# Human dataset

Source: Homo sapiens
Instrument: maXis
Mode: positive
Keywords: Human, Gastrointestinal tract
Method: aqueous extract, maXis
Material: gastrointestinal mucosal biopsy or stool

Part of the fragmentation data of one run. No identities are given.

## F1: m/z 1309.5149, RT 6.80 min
(110.0714,28.8%) (120.0806,50.9%) (129.1008,100.0%) (132.0996,17.2%) (136.0739,31.6%) (159.0914,48.3%) (183.1499,29.4%) (201.1228,18.5%)
(213.0883,23.7%) (216.1340,36.1%) (242.1487,20.1%) (254.1116,29.4%) (284.1205,32.6%) (312.1580,22.2%) (500.2341,18.8%) (503.2925,17.6%)
(533.2833,16.8%) (656.3376,18.5%) (678.0987,20.1%) (812.4316,25.3%) (813.0945,21.2%) (813.4114,23.7%) (964.8322,23.6%) (1121.8048,18.4%)
(1223.4396,19.5%) (1255.1097,17.9%) (1257.2162,18.7%) (1292.5817,19.5%)

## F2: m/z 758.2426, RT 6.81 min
(110.0706,88.3%) (116.0685,18.1%) (120.0791,61.0%) (129.1016,100.0%) (130.0641,43.0%) (131.0675,20.7%) (132.0809,23.4%) (136.0756,68.6%)
(153.1007,28.0%) (157.0992,19.4%) (159.0916,72.0%) (173.1286,24.1%) (185.0918,20.3%) (185.1640,19.5%) (201.1214,26.3%) (202.1267,17.1%)
(209.0975,19.4%) (216.1338,25.2%) (226.1530,16.6%) (229.1050,20.9%) (242.1454,17.8%) (244.1219,24.3%) (247.1453,23.9%) (251.1153,16.9%)
(254.1150,17.5%) (274.1234,16.5%) (286.1375,22.8%) (609.8223,22.9%)

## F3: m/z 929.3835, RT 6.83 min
(110.0704,43.1%) (120.0798,35.3%) (129.1019,100.0%) (130.0630,58.3%) (136.0747,45.8%) (157.0953,25.1%) (159.0905,58.6%) (160.0958,22.9%)
(167.0814,43.9%) (183.1489,32.8%) (199.1786,16.9%) (201.0863,16.7%) (201.1241,17.1%) (213.0879,29.0%) (226.1201,22.3%) (240.1335,18.8%)
(244.1041,19.1%) (254.1143,17.9%) (268.1276,26.8%) (355.1587,22.9%) (399.1910,28.3%) (500.2368,31.8%) (501.2326,17.0%) (807.4362,18.3%)
(812.4305,17.2%) (812.7656,26.7%) (813.1072,36.0%) (813.4363,36.7%)

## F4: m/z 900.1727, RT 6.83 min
(101.0698,18.2%) (110.0706,31.2%) (120.0799,50.4%) (129.1019,100.0%) (130.0642,35.7%) (136.0758,65.8%) (159.0908,76.7%) (159.1113,17.0%)
(167.0824,24.0%) (183.1488,16.4%) (185.0919,27.6%) (209.0546,16.4%) (211.1434,25.8%) (216.1357,16.1%) (235.1082,20.3%) (236.1019,21.9%)
(237.1235,18.0%) (268.1303,16.6%) (270.1831,24.2%) (274.1183,17.7%) (399.1718,21.9%) (500.2308,20.5%) (524.2937,16.2%) (529.2596,16.9%)
(716.4457,16.2%) (812.4279,23.3%) (812.7680,31.6%) (813.1008,26.2%)

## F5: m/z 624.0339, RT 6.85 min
(393.9695,4.0%) (477.9882,6.7%) (540.0054,12.6%) (558.0155,4.8%) (622.0292,100.0%)

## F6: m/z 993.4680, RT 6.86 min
(110.0712,49.3%) (120.0811,80.4%) (129.1023,100.0%) (130.0637,24.5%) (130.1089,20.7%) (132.0793,27.8%) (136.0759,46.4%) (138.0520,20.0%)
(157.0971,29.6%) (159.0917,44.0%) (167.0794,20.2%) (185.0919,20.4%) (187.1064,27.1%) (213.0859,40.6%) (216.1342,20.5%) (226.0775,21.5%)
(226.1549,20.5%) (254.1159,21.5%) (268.1265,20.7%) (270.1832,23.3%) (300.1163,23.8%) (313.1414,19.5%) (500.2398,32.9%) (664.3297,23.6%)
(799.3870,22.7%) (812.4349,19.5%) (812.7689,22.2%) (963.0242,20.0%)

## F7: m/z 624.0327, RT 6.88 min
(475.9919,4.2%) (477.9883,5.1%) (540.0049,14.2%) (558.0153,4.5%) (622.0289,100.0%)

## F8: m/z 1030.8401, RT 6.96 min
(110.0706,21.3%) (120.0807,52.0%) (129.1024,59.1%) (130.0623,35.0%) (136.0740,55.3%) (159.0907,100.0%) (171.0941,22.2%) (186.1238,27.3%)
(213.0859,34.2%) (215.1364,22.2%) (218.1023,21.5%) (233.1623,48.8%) (244.0904,23.9%) (245.0943,33.6%) (249.2796,35.4%) (259.1014,21.5%)
(261.1560,34.0%) (334.1555,26.6%) (344.1649,53.5%) (347.2266,49.5%) (386.1768,21.8%) (413.1813,28.9%) (475.2840,73.4%) (500.2386,28.0%)
(542.2236,26.8%) (667.8248,24.5%) (676.8569,31.9%) (707.3043,27.5%)

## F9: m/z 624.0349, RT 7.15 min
(393.9696,4.4%) (477.9877,6.0%) (540.0050,14.7%) (558.0145,4.6%) (622.0286,100.0%)

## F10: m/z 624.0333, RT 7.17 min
(477.9882,4.6%) (540.0047,13.1%) (558.0145,4.3%) (622.0285,100.0%)

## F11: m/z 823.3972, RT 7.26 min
(110.0693,32.7%) (120.0808,62.7%) (129.1013,100.0%) (130.0629,26.2%) (136.0747,70.8%) (143.0780,23.9%) (159.0904,75.3%) (173.1255,23.2%)
(192.0717,31.5%) (201.1221,30.7%) (211.1051,26.4%) (226.1197,33.3%) (228.1358,29.5%) (229.1162,24.9%) (231.0981,30.0%) (259.1429,33.0%)
(269.1207,24.9%) (300.1793,20.9%) (314.1535,30.5%) (375.1990,24.2%) (387.2037,23.2%) (399.1868,25.2%) (455.2401,21.2%) (497.2327,24.9%)
(507.2198,31.0%) (526.9305,23.9%) (619.3055,21.2%) (629.3213,20.7%)

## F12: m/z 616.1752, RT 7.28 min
(149.0928,8.4%) (234.9913,6.4%) (251.1568,6.6%) (280.2217,6.4%) (305.2293,6.8%) (311.3123,6.6%) (333.2440,7.0%) (363.0830,7.7%)
(368.8477,6.3%) (369.6765,7.8%) (410.4273,6.8%) (414.0515,9.4%) (414.9782,8.1%) (440.2295,6.6%) (461.3546,6.4%) (477.9913,9.4%)
(486.1303,6.5%) (486.2180,6.4%) (499.1553,7.8%) (527.1906,7.4%) (540.0049,6.8%) (555.1524,11.1%) (557.1625,76.9%) (558.0154,7.8%)
(558.1647,37.0%) (559.1715,8.9%) (614.1885,8.1%) (616.1759,100.0%)

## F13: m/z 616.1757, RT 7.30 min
(133.0796,1.6%) (152.0589,1.5%) (262.8638,2.0%) (350.9523,1.7%) (351.9659,1.7%) (363.9055,1.7%) (373.2145,1.7%) (382.0192,1.8%)
(442.9572,1.7%) (498.1560,3.2%) (499.1473,2.2%) (521.9235,1.5%) (540.0077,1.9%) (541.2999,1.5%) (543.1497,2.4%) (555.1674,5.1%)
(556.1735,2.4%) (557.1617,37.6%) (558.1667,19.2%) (559.1665,5.6%) (614.1772,5.9%) (616.1751,100.0%)

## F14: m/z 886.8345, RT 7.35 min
(110.0702,26.1%) (120.0800,100.0%) (129.1023,67.7%) (130.0623,34.7%) (130.1040,22.4%) (136.0760,58.9%) (159.0927,71.6%) (185.1246,24.6%)
(213.0863,26.8%) (214.1573,24.6%) (228.1358,20.9%) (228.1643,25.9%) (265.1233,22.0%) (280.1448,25.3%) (283.1361,22.6%) (315.1610,24.8%)
(340.1558,20.7%) (342.1757,22.9%) (353.1826,25.0%) (355.1358,23.3%) (363.1702,27.2%) (383.1973,26.8%) (394.2605,21.3%) (451.2633,23.1%)
(491.3421,20.9%) (500.2521,20.9%) (519.2023,21.1%) (716.9578,35.2%)

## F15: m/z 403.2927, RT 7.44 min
(96.0420,12.4%) (105.9861,12.0%) (114.0921,11.3%) (116.9697,10.9%) (131.0830,11.5%) (183.9285,10.6%) (184.9544,12.8%) (185.9532,11.7%)
(198.1325,10.9%) (200.9544,13.1%) (214.1747,10.7%) (218.0054,10.6%) (247.1282,12.8%) (259.9360,12.6%) (270.9888,10.9%) (287.9034,13.9%)
(289.9441,11.7%) (290.0254,10.4%) (315.1256,12.8%) (323.2328,12.6%) (328.9868,10.4%) (337.9925,15.4%) (352.9435,10.4%) (356.7140,11.7%)
(357.9919,10.4%) (362.9656,10.7%) (393.9747,15.4%) (403.2928,100.0%)

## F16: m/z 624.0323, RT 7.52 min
(477.9895,5.8%) (540.0061,14.2%) (558.0154,5.5%) (622.0289,100.0%)

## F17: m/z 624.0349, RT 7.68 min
(477.9889,4.2%) (540.0053,13.0%) (558.0161,4.2%) (622.0292,100.0%)

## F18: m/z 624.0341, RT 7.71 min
(477.9874,6.5%) (540.0058,12.7%) (558.0165,5.1%) (622.0291,100.0%)

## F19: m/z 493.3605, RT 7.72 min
(149.1002,5.6%) (174.1181,7.4%) (184.0701,6.7%) (204.0888,5.2%) (205.1522,5.9%) (243.9576,6.6%) (247.9728,5.6%) (250.1771,100.0%)
(251.1823,16.7%) (266.1750,21.8%) (267.1754,10.6%) (268.1787,5.5%) (268.9380,6.7%) (285.2755,6.0%) (309.9179,6.5%) (312.9348,5.2%)
(317.1808,7.0%) (331.2143,9.3%) (332.2306,5.1%) (346.8349,5.5%) (348.9073,5.4%) (354.1996,5.2%) (373.1013,6.1%) (381.3126,5.6%)
(384.2176,5.1%) (424.9542,5.6%) (450.0683,5.2%) (478.3343,5.5%)

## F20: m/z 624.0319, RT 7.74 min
(475.9927,4.2%) (477.9875,6.0%) (540.0056,14.6%) (558.0154,4.1%) (622.0290,100.0%)

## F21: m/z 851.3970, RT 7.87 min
(103.0583,6.6%) (105.9800,6.5%) (120.0807,10.2%) (127.0858,7.4%) (129.1035,12.6%) (136.0747,13.7%) (147.0741,6.5%) (159.0935,8.7%)
(161.0034,6.8%) (184.0742,9.4%) (185.1573,7.3%) (187.1059,10.6%) (197.1295,7.4%) (201.0870,8.4%) (217.1359,8.6%) (242.1942,7.1%)
(257.1268,6.4%) (313.1845,9.2%) (413.2146,6.5%) (437.1943,100.0%) (438.1960,30.7%) (439.2013,11.4%) (483.9067,6.5%) (545.7995,6.5%)
(660.3334,9.2%) (695.8854,7.2%) (710.4435,6.7%) (772.4410,10.1%)

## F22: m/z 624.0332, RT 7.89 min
(477.9897,6.8%) (540.0054,14.9%) (558.0164,4.0%) (622.0295,100.0%)

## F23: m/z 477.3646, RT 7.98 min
(187.0745,4.6%) (208.8960,4.6%) (213.0477,4.2%) (214.1138,4.5%) (248.0949,4.7%) (248.8754,4.5%) (250.1773,100.0%) (250.2179,9.3%)
(251.1791,23.3%) (265.1473,4.5%) (272.0077,4.3%) (280.8578,5.2%) (295.1870,4.7%) (298.8766,7.0%) (314.2056,4.6%) (317.6678,5.7%)
(323.1509,4.8%) (337.1980,4.9%) (337.2258,5.5%) (345.9656,5.3%) (351.7722,5.6%) (360.7917,4.4%) (362.2240,4.4%) (366.8465,4.3%)
(387.7440,4.3%) (407.1121,4.4%) (428.7160,4.8%) (477.3655,29.2%)

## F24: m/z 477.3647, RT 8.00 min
(180.2219,4.3%) (250.1777,100.0%) (251.1806,12.9%) (428.0823,4.7%) (477.3646,37.2%)

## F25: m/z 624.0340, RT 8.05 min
(477.9888,5.5%) (540.0053,15.1%) (558.0154,6.0%) (622.0291,100.0%)

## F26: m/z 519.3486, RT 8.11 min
(98.9824,2.0%) (100.0095,2.9%) (104.1059,6.4%) (140.0385,2.4%) (184.0719,19.3%) (185.0717,3.4%) (186.9251,1.9%) (214.9408,1.9%)
(233.0789,2.2%) (236.9672,2.2%) (243.0444,2.8%) (247.9667,2.1%) (272.0111,2.1%) (280.1555,2.2%) (306.0463,2.0%) (323.2226,2.9%)
(331.2142,2.3%) (348.9744,2.0%) (356.9660,2.1%) (367.8868,2.4%) (368.0583,2.0%) (425.5120,2.0%) (441.6784,2.2%) (471.5330,2.1%)
(477.3227,3.9%) (491.2718,2.0%) (501.3170,2.3%) (519.3497,100.0%)

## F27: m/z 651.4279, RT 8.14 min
(117.0903,2.3%) (129.1017,2.7%) (187.0882,2.1%) (190.1375,2.9%) (194.9560,2.1%) (199.1273,3.3%) (217.1056,2.6%) (229.1204,3.0%)
(237.1232,2.1%) (266.8138,2.4%) (281.1945,2.1%) (389.6920,2.1%) (409.2608,2.1%) (415.9876,2.4%) (428.0991,2.3%) (447.4957,2.2%)
(447.8869,2.1%) (458.2143,2.5%) (467.8680,2.2%) (526.2834,2.8%) (540.6161,2.3%) (571.2646,2.1%) (582.9973,2.4%) (598.1212,2.2%)
(631.8547,2.1%) (648.5064,2.5%) (649.1592,2.7%) (651.4285,100.0%)

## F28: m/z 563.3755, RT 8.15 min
(104.1050,4.8%) (125.0038,6.1%) (128.9729,4.9%) (133.0869,5.7%) (136.0751,5.7%) (206.8213,4.9%) (210.9524,4.7%) (245.1856,5.2%)
(266.1453,5.1%) (276.8879,6.1%) (295.1906,10.3%) (305.9559,4.9%) (311.0006,5.2%) (312.1514,4.9%) (348.9659,4.7%) (391.1609,6.8%)
(394.0320,5.2%) (405.7458,5.0%) (426.8292,4.8%) (438.2429,5.5%) (444.9722,5.2%) (446.1554,4.8%) (455.2704,4.8%) (463.2318,4.8%)
(468.3368,6.1%) (493.0095,5.1%) (561.6281,4.9%) (563.3767,100.0%)

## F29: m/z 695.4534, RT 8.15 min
(115.0622,4.2%) (129.0982,4.4%) (144.0754,5.0%) (156.1055,4.7%) (185.1466,4.4%) (199.1362,8.1%) (208.0838,4.2%) (227.1658,4.4%)
(285.2052,4.9%) (294.1942,4.9%) (306.0741,5.0%) (316.8149,4.9%) (351.9178,4.5%) (355.7840,4.5%) (359.2530,4.7%) (368.2262,4.7%)
(370.2543,6.4%) (388.0339,4.4%) (443.0538,5.0%) (447.7438,5.1%) (470.2831,5.3%) (528.8722,4.2%) (550.9344,4.2%) (566.9779,4.7%)
(614.1578,4.2%) (615.3357,4.6%) (693.5413,4.2%) (695.4549,100.0%)

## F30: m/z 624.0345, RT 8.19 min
(540.0054,12.2%) (558.0143,4.4%) (622.0291,100.0%)

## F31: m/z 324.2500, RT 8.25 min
(133.0659,8.2%) (134.9944,7.7%) (135.1168,8.2%) (138.9655,10.1%) (153.0164,13.5%) (153.0606,8.2%) (160.9934,8.0%) (164.9238,7.7%)
(169.1005,9.3%) (171.0319,10.3%) (173.1021,9.6%) (183.0025,7.6%) (187.0011,9.3%) (189.1574,10.0%) (191.0347,9.0%) (196.8449,8.8%)
(197.1016,8.2%) (210.1562,8.5%) (222.0035,8.0%) (230.2228,8.4%) (234.8482,8.7%) (241.9747,9.5%) (247.9165,8.2%) (256.8369,11.1%)
(261.9366,7.7%) (284.9802,7.6%) (306.2722,7.7%) (324.2491,100.0%)

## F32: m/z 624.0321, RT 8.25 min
(477.9884,5.2%) (540.0061,11.8%) (558.0161,5.6%) (622.0290,100.0%)

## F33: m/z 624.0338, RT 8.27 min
(477.9894,6.5%) (540.0059,12.3%) (558.0163,4.3%) (622.0294,100.0%)

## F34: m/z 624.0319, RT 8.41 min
(477.9880,6.5%) (540.0059,14.6%) (558.0139,5.4%) (622.0296,100.0%)

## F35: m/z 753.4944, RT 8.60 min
(112.0733,2.3%) (120.0809,2.5%) (128.0850,2.0%) (129.1009,3.9%) (130.0664,2.0%) (134.0906,2.1%) (136.1006,2.0%) (144.0205,2.6%)
(160.0943,2.0%) (203.1302,2.1%) (210.1274,2.4%) (214.0893,2.1%) (234.0904,2.2%) (237.1201,2.0%) (313.1178,2.1%) (315.0906,2.7%)
(341.1612,2.0%) (354.7236,2.0%) (365.1923,2.2%) (412.7343,2.3%) (476.7928,2.0%) (507.0278,2.3%) (518.3199,2.1%) (558.0158,2.1%)
(558.2506,2.2%) (643.9988,2.5%) (740.3907,2.0%) (753.4962,100.0%)

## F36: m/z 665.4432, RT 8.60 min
(67.0956,1.2%) (104.1078,1.1%) (150.0678,0.9%) (158.9645,0.9%) (164.1004,0.9%) (191.0649,0.9%) (264.9791,0.9%) (288.9535,0.9%)
(313.2339,1.1%) (336.1827,1.1%) (352.3018,0.9%) (381.2506,1.0%) (420.3611,0.9%) (422.1031,1.0%) (423.9183,1.1%) (479.3048,1.0%)
(483.1803,0.9%) (495.1215,1.1%) (522.6279,0.9%) (572.9713,1.3%) (580.1161,1.3%) (621.5341,1.1%) (622.0281,5.1%) (623.0397,0.9%)
(633.8846,1.0%) (662.4938,1.3%) (663.3507,0.9%) (665.4431,100.0%)

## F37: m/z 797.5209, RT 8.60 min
(110.0726,6.5%) (128.1075,6.3%) (129.1007,11.3%) (131.0922,8.0%) (155.1160,6.6%) (158.1460,7.3%) (159.0916,8.3%) (164.9315,6.6%)
(186.0889,6.9%) (201.1228,6.6%) (233.0909,6.7%) (310.1947,6.7%) (312.0530,6.6%) (319.2572,6.7%) (396.1457,6.3%) (397.1710,6.9%)
(422.7118,6.9%) (456.2547,7.6%) (473.2149,7.8%) (489.3221,6.3%) (509.2054,7.1%) (655.8769,6.7%) (663.8525,6.8%) (665.4462,6.7%)
(668.8605,6.4%) (697.3074,6.4%) (780.4095,6.6%) (797.5210,100.0%)

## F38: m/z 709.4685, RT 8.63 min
(50.9943,5.7%) (102.0526,9.0%) (115.0835,6.2%) (129.1012,8.1%) (136.0704,6.5%) (139.0860,6.1%) (159.0913,7.4%) (184.0736,9.3%)
(185.0735,6.1%) (186.0952,5.8%) (187.1488,8.5%) (200.1354,6.1%) (208.1038,6.8%) (215.1418,7.1%) (257.2257,6.3%) (308.9601,6.3%)
(313.2431,6.0%) (356.1251,7.0%) (382.2059,5.9%) (393.2076,5.9%) (393.9687,6.0%) (512.1835,5.7%) (530.2853,6.2%) (558.8848,5.8%)
(575.3240,6.0%) (593.3499,5.8%) (610.9351,6.1%) (709.4706,100.0%)

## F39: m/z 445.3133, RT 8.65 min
(144.9523,3.0%) (158.0710,2.9%) (168.8578,2.8%) (197.1491,3.0%) (247.8915,3.1%) (247.9353,3.0%) (260.0452,2.7%) (269.1891,2.9%)
(270.8909,2.7%) (272.1158,3.3%) (272.1683,2.9%) (275.0914,3.5%) (283.1711,3.1%) (297.0786,2.7%) (297.1197,3.0%) (299.1963,2.9%)
(313.9379,3.3%) (317.0059,3.4%) (330.2164,3.5%) (347.2081,4.6%) (348.2115,3.4%) (352.1414,2.9%) (361.2033,2.9%) (362.8182,2.8%)
(372.9863,2.7%) (383.1198,2.7%) (391.3062,2.8%) (445.3137,100.0%)

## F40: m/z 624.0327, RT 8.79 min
(477.9881,6.3%) (540.0053,10.3%) (558.0159,4.1%) (622.0291,100.0%)

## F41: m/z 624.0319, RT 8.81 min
(393.9702,5.1%) (477.9874,4.8%) (540.0055,13.5%) (558.0162,4.6%) (622.0293,100.0%)

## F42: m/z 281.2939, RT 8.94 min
(93.0673,5.1%) (97.0726,2.7%) (104.1059,8.1%) (105.0713,2.5%) (111.0905,2.7%) (112.9910,5.7%) (116.9867,2.7%) (124.9987,7.3%)
(132.0931,2.9%) (154.9410,5.7%) (158.0409,2.9%) (159.0471,2.9%) (162.9456,3.8%) (165.0631,3.8%) (166.0309,2.5%) (167.0860,5.9%)
(167.1532,3.4%) (172.9922,3.3%) (180.9581,3.5%) (184.0722,11.8%) (192.9580,4.3%) (198.9687,3.0%) (210.9675,2.7%) (216.9855,2.9%)
(244.0195,2.7%) (260.1190,3.0%) (279.2765,3.7%) (281.2949,100.0%)

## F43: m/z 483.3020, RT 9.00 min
(46.9948,12.1%) (109.8913,11.0%) (133.0820,11.6%) (153.1615,11.9%) (159.1174,11.2%) (173.0211,11.2%) (177.1213,11.9%) (181.0341,11.9%)
(209.1489,12.1%) (209.9402,11.8%) (218.1024,12.5%) (265.2639,11.8%) (278.9157,11.6%) (290.2491,11.2%) (308.3008,18.1%) (313.2713,29.3%)
(317.9125,13.4%) (327.1787,17.5%) (339.2872,21.3%) (349.1525,12.8%) (385.3123,11.2%) (388.2413,13.4%) (403.3250,11.2%) (419.2696,11.2%)
(420.3499,19.0%) (435.9321,13.2%) (481.2670,11.8%) (483.3048,100.0%)

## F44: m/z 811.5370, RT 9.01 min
(91.0553,2.5%) (129.1012,5.5%) (132.0818,2.5%) (134.0883,2.7%) (136.0745,4.7%) (177.1081,2.4%) (183.1155,2.5%) (184.0698,3.6%)
(211.1141,2.5%) (225.1242,2.9%) (226.1561,4.3%) (227.1029,2.6%) (260.9821,2.4%) (262.1169,2.4%) (325.2125,3.7%) (354.1559,3.6%)
(355.1858,2.9%) (380.1337,2.7%) (403.1035,2.5%) (509.3939,2.5%) (531.1785,2.6%) (564.2690,2.8%) (569.1855,2.9%) (623.0218,3.3%)
(634.8309,3.6%) (705.6995,2.8%) (706.4072,2.5%) (811.5370,100.0%)

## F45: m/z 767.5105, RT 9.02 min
(129.1043,1.5%) (134.0914,1.8%) (168.0967,1.6%) (184.0756,2.7%) (190.8892,1.5%) (201.1181,2.5%) (240.1385,1.6%) (257.0632,1.5%)
(290.1983,1.9%) (350.1859,1.5%) (371.2340,1.5%) (375.1700,1.7%) (375.2085,1.5%) (378.2216,1.6%) (386.2074,1.6%) (388.2091,1.5%)
(394.0714,1.7%) (406.1943,1.5%) (407.2486,1.5%) (411.1650,1.5%) (425.2413,1.7%) (426.9400,1.7%) (562.1937,1.5%) (646.0684,1.5%)
(697.6015,1.7%) (713.0530,1.6%) (763.5576,1.6%) (767.5110,100.0%)

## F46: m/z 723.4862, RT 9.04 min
(120.0556,0.8%) (129.0986,1.3%) (157.0556,0.8%) (166.0977,0.7%) (175.1022,0.8%) (177.1134,0.7%) (184.0715,1.7%) (213.0902,0.8%)
(226.1723,0.9%) (260.1447,0.8%) (302.2262,0.7%) (308.6983,0.8%) (315.6911,0.9%) (375.1624,0.8%) (422.9736,0.8%) (423.2148,0.8%)
(429.3173,0.7%) (436.2021,0.8%) (455.2661,0.8%) (457.2362,0.7%) (567.1625,0.8%) (577.2808,1.0%) (609.3103,0.8%) (621.8218,0.7%)
(666.8317,0.8%) (698.0113,0.9%) (720.5340,1.2%) (723.4854,100.0%)

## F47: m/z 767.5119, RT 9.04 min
(110.0728,1.8%) (126.0885,1.8%) (129.1006,3.3%) (143.1274,2.4%) (144.0732,2.1%) (153.0533,1.8%) (173.1310,1.8%) (176.1019,1.9%)
(181.0636,1.8%) (182.1002,1.9%) (184.0764,2.1%) (187.1016,1.9%) (212.1405,2.7%) (254.1333,1.8%) (258.1544,2.0%) (276.1707,2.0%)
(390.7171,1.9%) (471.8535,1.9%) (478.1568,1.8%) (536.3173,2.0%) (559.6372,1.8%) (597.4651,2.2%) (611.3335,1.8%) (622.0197,2.2%)
(722.7195,1.8%) (724.9335,2.1%) (727.3707,1.8%) (767.5125,100.0%)

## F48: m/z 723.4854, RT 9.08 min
(120.0828,5.3%) (129.1042,4.7%) (159.0798,4.2%) (167.0790,4.5%) (169.1369,4.2%) (184.0731,12.6%) (205.0897,4.9%) (211.0188,4.3%)
(213.1058,4.9%) (215.1371,4.7%) (302.1640,5.7%) (306.9371,4.6%) (349.9293,4.5%) (367.7800,5.5%) (374.7005,4.7%) (407.1483,4.1%)
(449.8451,4.3%) (464.1134,4.1%) (484.9482,4.1%) (487.4597,4.1%) (495.2762,5.5%) (548.2316,6.6%) (608.3735,6.0%) (635.7379,4.9%)
(657.4765,4.5%) (673.2994,4.3%) (677.5768,4.9%) (723.4851,100.0%)

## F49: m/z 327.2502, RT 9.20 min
(103.0578,12.5%) (107.0838,9.4%) (119.0843,8.3%) (147.1117,9.7%) (156.9957,9.0%) (160.0917,13.0%) (161.0236,12.1%) (165.1204,9.4%)
(167.9137,9.7%) (173.1493,12.5%) (177.0207,9.0%) (180.0698,10.6%) (184.8869,10.5%) (186.2245,10.1%) (187.1315,11.0%) (190.0414,10.6%)
(202.8749,8.8%) (214.1603,10.1%) (216.0465,8.6%) (264.8657,9.0%) (265.9019,10.1%) (267.1610,10.8%) (277.2086,9.0%) (285.2721,9.5%)
(303.1770,10.5%) (311.3054,13.4%) (312.3268,15.8%) (327.2484,100.0%)

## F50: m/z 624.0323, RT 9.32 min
(477.9888,5.2%) (540.0062,14.4%) (558.0149,5.2%) (622.0297,100.0%)

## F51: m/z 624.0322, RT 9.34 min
(477.9891,5.2%) (540.0057,13.1%) (622.0292,100.0%)
